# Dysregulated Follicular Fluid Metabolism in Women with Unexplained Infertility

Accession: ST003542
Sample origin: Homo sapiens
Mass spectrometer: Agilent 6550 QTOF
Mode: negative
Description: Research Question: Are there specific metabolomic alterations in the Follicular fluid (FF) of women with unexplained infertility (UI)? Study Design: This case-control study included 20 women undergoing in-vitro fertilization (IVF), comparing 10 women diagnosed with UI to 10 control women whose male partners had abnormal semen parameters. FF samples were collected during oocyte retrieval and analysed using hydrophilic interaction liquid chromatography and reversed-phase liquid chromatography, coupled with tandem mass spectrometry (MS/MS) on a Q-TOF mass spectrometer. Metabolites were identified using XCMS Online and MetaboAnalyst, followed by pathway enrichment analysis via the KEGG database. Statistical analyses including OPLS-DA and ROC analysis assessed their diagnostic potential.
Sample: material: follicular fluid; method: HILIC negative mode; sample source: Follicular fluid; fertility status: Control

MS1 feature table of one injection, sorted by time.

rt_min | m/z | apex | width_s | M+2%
16.09 | 343.102 | 4.2e2 | 49 | -
16.09 | 146.041 | 4.0e2 | 12 | -
16.09 | 367.049 | 3.9e2 | 19 | -
16.09 | 799.118 | 3.6e2 | 14 | -
16.11 | 137.027 | 6.4e2 | 22 | -
16.11 | 215.020 | 5.8e2 | 6 | -
16.11 | 442.090 | 5.6e2 | 14 | -
16.11 | 208.909 | 5.4e2 | 24 | -
16.11 | 655.096 | 4.2e2 | 13 | -
16.11 | 474.206 | 3.4e2 | 13 | -
16.11 | 350.075 | 2.9e2 | 9 | -
16.11 | 352.024 | 2.8e2 | 25 | -
16.12 | 174.050 | 8.5e2 | 90 | -
16.12 | 277.045 | 6.2e2 | 61 | -
16.12 | 297.024 | 6.1e2 | 10 | -
16.12 | 349.078 | 4.1e2 | 23 | -
16.12 | 236.097 | 3.5e2 | 16 | -
16.12 | 574.262 | 3.3e2 | 11 | -
16.14 | 261.886 | 7.5e2 | 126 | -
16.14 | 238.045 | 5.5e2 | 24 | -
16.14 | 428.118 | 5.1e2 | 20 | -
16.14 | 263.046 | 4.3e2 | 27 | -
16.14 | 237.053 | 4.1e2 | 23 | -
16.14 | 358.085 | 3.0e2 | 12 | -
16.16 | 297.071 | 4.7e2 | 15 | -
16.16 | 297.093 | 4.2e2 | 16 | -
16.16 | 267.062 | 4.1e2 | 12 | -
16.16 | 125.895 | 3.4e2 | 10 | -
16.16 | 528.216 | 3.2e2 | 19 | -
16.22 | 321.070 | 6.5e2 | 38 | -
16.22 | 250.069 | 6.2e2 | 19 | -
16.22 | 187.068 | 6.0e2 | 35 | -
16.22 | 129.051 | 5.9e2 | 101 | -
16.22 | 318.089 | 4.9e2 | 25 | -
16.22 | 360.095 | 4.5e2 | 12 | -
16.22 | 453.065 | 3.9e2 | 33 | -
16.22 | 817.129 | 2.9e2 | 12 | -
16.25 | 443.089 | 9.7e2 | 178 | -
16.25 | 337.918 | 9.2e2 | 388 | -
16.25 | 231.927 | 4.1e2 | 24 | -
16.25 | 671.060 | 4.1e2 | 14 | -
16.25 | 297.080 | 3.6e2 | 10 | -
16.27 | 168.831 | 7.9e2 | 85 | -
16.27 | 256.053 | 5.1e2 | 26 | -
16.27 | 309.040 | 4.6e2 | 5 | -
16.27 | 326.085 | 2.9e2 | 15 | -
16.29 | 255.011 | 5.9e2 | 59 | -
16.29 | 332.067 | 5.3e2 | 23 | -
16.29 | 404.136 | 4.3e2 | 31 | -
16.29 | 118.976 | 4.2e2 | 14 | -
16.29 | 138.015 | 3.8e2 | 12 | -
16.29 | 429.066 | 3.6e2 | 9 | -
16.29 | 179.835 | 3.4e2 | 11 | -
16.29 | 211.969 | 3.0e2 | 7 | -
16.30 | 334.136 | 5.8e2 | 49 | -
16.30 | 502.200 | 5.8e2 | 22 | -
16.30 | 431.118 | 5.6e2 | 20 | -
16.30 | 258.057 | 5.5e2 | 31 | -
16.30 | 305.056 | 4.6e2 | 11 | -
16.30 | 387.099 | 3.9e2 | 16 | -
16.30 | 295.025 | 3.8e2 | 5 | -
16.32 | 141.062 | 6.6e2 | 41 | -
16.32 | 305.107 | 3.9e2 | 12 | -
16.34 | 265.088 | 6.1e2 | 31 | -
16.37 | 173.837 | 7.3e2 | 149 | -
16.37 | 187.064 | 4.5e2 | 9 | -
16.37 | 501.057 | 4.0e2 | 29 | -
16.44 | 291.024 | 7.5e2 | 19 | -
16.44 | 171.008 | 7.4e2 | 10 | -
16.46 | 524.054 | 6.3e2 | 22 | -
16.46 | 401.124 | 4.4e2 | 13 | -
16.50 | 414.104 | 9.2e2 | 123 | -
16.50 | 297.082 | 6.2e2 | 15 | -
16.50 | 547.065 | 5.1e2 | 37 | -
16.51 | 297.020 | 7.2e2 | 71 | -
16.51 | 442.098 | 6.9e2 | 25 | -
16.51 | 229.113 | 5.5e2 | 19 | -
16.51 | 292.095 | 5.2e2 | 26 | -
16.51 | 412.107 | 4.3e2 | 14 | -
16.51 | 634.117 | 4.3e2 | 8 | -
16.51 | 179.049 | 3.7e2 | 14 | -
16.53 | 488.156 | 6.3e2 | 63 | -
16.53 | 869.018 | 5.8e2 | 11 | -
16.53 | 151.020 | 5.5e2 | 15 | -
16.53 | 433.166 | 5.4e2 | 21 | -
16.57 | 251.032 | 1.2e3 | 132 | -
16.57 | 783.376 | 1.0e3 | 10 | -
16.57 | 215.023 | 7.1e2 | 18 | -
16.57 | 655.094 | 6.2e2 | 30 | -
16.57 | 309.040 | 5.1e2 | 11 | -
16.57 | 192.957 | 4.5e2 | 23 | -
16.63 | 811.369 | 1.3e3 | 10 | -
16.63 | 193.045 | 1.1e3 | 26 | -
16.63 | 506.281 | 8.6e2 | 10 | -
16.65 | 701.460 | 1.4e3 | 8 | -
16.65 | 713.470 | 1.3e3 | 10 | -
16.65 | 245.091 | 7.6e2 | 32 | -
16.65 | 442.565 | 7.3e2 | 10 | -
16.65 | 375.095 | 6.6e2 | 113 | -
16.65 | 650.066 | 6.3e2 | 47 | -
16.65 | 330.076 | 6.1e2 | 40 | -
16.68 | 186.072 | 1.5e3 | 86 | -
16.68 | 391.091 | 1.1e3 | 19 | -
16.68 | 529.239 | 1.1e3 | 124 | -
16.68 | 573.259 | 1.0e3 | 164 | -
16.68 | 577.343 | 9.8e2 | 22 | -
16.68 | 703.466 | 7.3e2 | 8 | -
16.68 | 144.865 | 6.2e2 | 24 | -
16.68 | 187.068 | 5.6e2 | 18 | -
16.68 | 424.085 | 5.5e2 | 31 | -
16.68 | 927.063 | 4.9e2 | 15 | -
16.73 | 516.556 | 1.1e3 | 61 | -
16.73 | 495.292 | 9.8e2 | 11 | -
16.73 | 516.047 | 9.2e2 | 76 | -
16.73 | 361.093 | 7.8e2 | 61 | -
16.73 | 190.992 | 7.4e2 | 32 | -
16.73 | 419.070 | 6.6e2 | 22 | -
16.73 | 429.071 | 6.2e2 | 16 | -
16.73 | 432.128 | 6.2e2 | 28 | -
16.76 | 471.324 | 1.4e3 | 16 | -
16.76 | 450.059 | 1.4e3 | 62 | -
16.76 | 473.060 | 1.3e3 | 55 | -
16.76 | 119.013 | 1.3e3 | 132 | -
16.76 | 524.057 | 1.3e3 | 50 | -
16.76 | 502.194 | 9.6e2 | 30 | -
16.76 | 367.235 | 8.9e2 | 19 | -
16.82 | 681.011 | 8.0e2 | 31 | -
16.82 | 220.059 | 8.0e2 | 35 | -
16.89 | 751.014 | 1.4e3 | 33 | -
16.89 | 911.027 | 1.3e3 | 20 | -
16.89 | 927.033 | 1.3e3 | 22 | -
16.89 | 963.048 | 1.3e3 | 23 | -
16.89 | 909.035 | 1.2e3 | 21 | -
16.89 | 939.031 | 1.2e3 | 26 | -
16.89 | 807.020 | 1.2e3 | 19 | -
16.89 | 787.014 | 1.1e3 | 25 | -
16.89 | 398.223 | 1.0e3 | 22 | -
16.89 | 821.022 | 1.0e3 | 25 | -
16.89 | 742.999 | 1.0e3 | 33 | -
16.89 | 733.012 | 1.0e3 | 50 | -
16.89 | 717.011 | 9.0e2 | 28 | -
16.89 | 765.017 | 8.9e2 | 26 | -
16.89 | 737.001 | 8.8e2 | 22 | -
16.89 | 725.021 | 8.2e2 | 34 | -
16.89 | 481.220 | 6.8e2 | 41 | -
16.89 | 397.169 | 6.8e2 | 22 | -
16.94 | 993.040 | 1.6e3 | 13 | -
16.94 | 933.027 | 1.5e3 | 19 | -
16.94 | 981.044 | 1.5e3 | 17 | -
16.94 | 893.025 | 1.5e3 | 13 | -
16.94 | 985.042 | 1.5e3 | 25 | -
16.94 | 983.040 | 1.5e3 | 16 | -
16.94 | 931.027 | 1.5e3 | 31 | -
16.94 | 935.033 | 1.5e3 | 16 | -
16.94 | 975.043 | 1.5e3 | 13 | -
16.94 | 961.036 | 1.4e3 | 16 | -
16.94 | 947.035 | 1.4e3 | 22 | -
16.94 | 989.042 | 1.4e3 | 13 | -
16.94 | 815.019 | 1.4e3 | 26 | -
16.94 | 991.045 | 1.4e3 | 16 | -
16.94 | 943.036 | 1.4e3 | 16 | -
16.94 | 995.045 | 1.4e3 | 24 | -
16.94 | 951.038 | 1.4e3 | 22 | -
16.94 | 917.036 | 1.4e3 | 22 | -
16.94 | 987.039 | 1.4e3 | 24 | -
16.94 | 899.030 | 1.4e3 | 17 | -
16.94 | 999.046 | 1.4e3 | 20 | -
16.94 | 881.025 | 1.4e3 | 28 | -
16.94 | 967.037 | 1.4e3 | 17 | -
16.94 | 923.028 | 1.4e3 | 20 | -
16.94 | 869.028 | 1.3e3 | 39 | -
16.94 | 949.043 | 1.3e3 | 20 | -
16.94 | 875.023 | 1.3e3 | 17 | -
16.94 | 895.022 | 1.3e3 | 14 | -
16.94 | 865.023 | 1.3e3 | 19 | -
16.94 | 901.028 | 1.3e3 | 25 | -
16.94 | 929.031 | 1.3e3 | 16 | -
16.94 | 861.021 | 1.3e3 | 28 | -
16.94 | 997.037 | 1.3e3 | 26 | -
16.94 | 889.029 | 1.3e3 | 28 | -
16.94 | 885.030 | 1.3e3 | 31 | -
16.94 | 897.025 | 1.3e3 | 22 | -
16.94 | 979.042 | 1.3e3 | 20 | -
16.94 | 909.024 | 1.3e3 | 28 | -
16.94 | 921.033 | 1.2e3 | 23 | -
16.94 | 973.038 | 1.2e3 | 31 | -
16.94 | 823.017 | 1.2e3 | 28 | -
16.94 | 817.127 | 1.2e3 | 79 | -
16.94 | 819.018 | 1.2e3 | 25 | -
16.94 | 795.009 | 1.2e3 | 23 | -
16.94 | 845.022 | 1.2e3 | 28 | -
16.94 | 779.021 | 1.2e3 | 33 | -
16.94 | 853.022 | 1.2e3 | 30 | -
16.94 | 937.031 | 1.2e3 | 30 | -
16.94 | 759.009 | 1.2e3 | 28 | -
16.94 | 941.034 | 1.2e3 | 33 | -
16.94 | 905.029 | 1.2e3 | 17 | -
16.94 | 789.016 | 1.1e3 | 17 | -
16.94 | 829.023 | 1.1e3 | 28 | -
16.94 | 811.018 | 1.1e3 | 26 | -
